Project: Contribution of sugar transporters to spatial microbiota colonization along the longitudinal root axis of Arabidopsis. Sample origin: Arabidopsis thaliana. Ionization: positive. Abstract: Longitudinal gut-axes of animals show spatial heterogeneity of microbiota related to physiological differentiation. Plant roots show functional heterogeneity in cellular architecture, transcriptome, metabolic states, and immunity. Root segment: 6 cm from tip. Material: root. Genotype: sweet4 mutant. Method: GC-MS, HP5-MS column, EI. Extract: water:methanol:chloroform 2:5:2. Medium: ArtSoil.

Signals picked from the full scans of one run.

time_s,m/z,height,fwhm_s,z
885,450.2,2.2e3,2,1
885,381.1,2.1e3,2,1
885,407.1,2.1e3,2,-
885,249.0,2.1e3,3,-
885,273.0,1.9e3,2,-
885,405.1,1.9e3,2,-
885,199.0,1.9e3,2,-
885,348.1,1.8e3,2,-
885,166.0,1.8e3,2,-
885,421.2,1.7e3,2,-
885,124.9,1.7e3,1,-
885,139.0,1.6e3,2,-
885,253.0,1.6e3,2,-
885,284.0,1.6e3,2,-
885,435.2,1.5e3,2,1
885,422.1,1.5e3,2,-
885,302.1,1.3e4,2,-
885,132.1,1.2e4,2,-
885,256.1,1.2e4,2,-
885,333.1,1.1e4,2,-
885,268.1,1.0e4,2,-
885,358.2,9.9e3,2,-
885,331.1,9.8e3,2,-
885,345.1,9.1e3,2,-
885,260.1,8.4e3,2,-
885,228.1,8.1e3,2,-
885,304.1,8.0e3,2,-
885,82.0,7.6e3,2,-
885,242.1,7.2e3,2,-
885,330.1,7.0e3,2,-
885,448.2,6.8e3,2,1
885,240.1,6.6e3,2,-
885,200.1,6.4e3,2,-
885,389.2,6.2e3,2,-
885,141.0,6.0e3,2,-
885,170.0,5.7e3,2,-
885,151.0,5.4e3,2,-
885,168.0,4.8e3,2,-
885,554.3,4.8e3,2,1
885,303.1,4.7e3,2,-
885,67.0,4.5e3,3,-
885,432.2,4.5e3,2,-
885,328.1,4.0e3,2,-
885,154.0,3.6e3,2,-
885,360.1,3.6e3,2,-
885,152.0,3.2e3,2,-
885,480.3,3.0e3,2,1
885,434.2,2.8e3,2,-
885,272.0,2.7e3,2,-
885,379.1,2.6e3,2,1
885,351.1,2.3e3,2,-
885,81.0,2.3e3,3,-
885,314.1,2.2e3,2,-
885,110.0,2.2e3,2,-
885,289.1,1.9e3,2,-
885,409.1,1.7e3,2,1
885,227.0,1.6e3,3,-
885,524.3,1.5e3,2,1
885,255.0,1.5e3,3,-
885,181.0,1.4e3,2,-
885,315.1,2.5e3,2,-
885,237.0,2.4e3,2,-
885,288.1,2.3e3,2,-
885,329.1,1.9e3,2,-
885,394.1,1.5e3,2,-
886,523.3,2.7e3,2,-
888,176.0,2.3e3,2,-
888,140.0,1.6e3,3,-
888,313.2,1.4e3,2,-
888,200.1,2.8e3,2,-
888,434.2,1.8e3,2,-
888,429.1,1.5e3,2,1
889,273.1,2.8e3,2,-
889,428.2,2.1e3,1,-
889,188.1,5.0e3,2,-
889,518.3,3.5e3,2,1
889,403.1,1.7e3,2,-
889,155.1,4.8e3,2,-
889,303.1,3.2e3,2,-
889,356.1,1.5e3,2,-
889,254.1,7.9e3,2,1
893,299.2,4.8e3,2,-
894,265.0,1.6e3,1,-
894,324.1,3.2e3,2,1
894,150.0,3.3e3,3,-
894,294.1,2.1e3,2,-
894,96.0,1.9e3,5,-
894,177.0,6.9e3,2,-
894,293.1,5.3e3,2,-
894,232.1,3.6e3,2,-
894,262.1,2.9e3,2,-
894,128.0,2.5e3,3,-
894,178.0,2.2e3,2,-
894,333.1,2.1e3,2,-
894,230.1,1.3e4,2,-
894,130.0,1.0e4,2,-
894,100.0,9.3e3,2,-
894,234.1,7.0e3,2,-
894,175.0,5.5e3,2,-
894,172.1,5.0e3,2,-
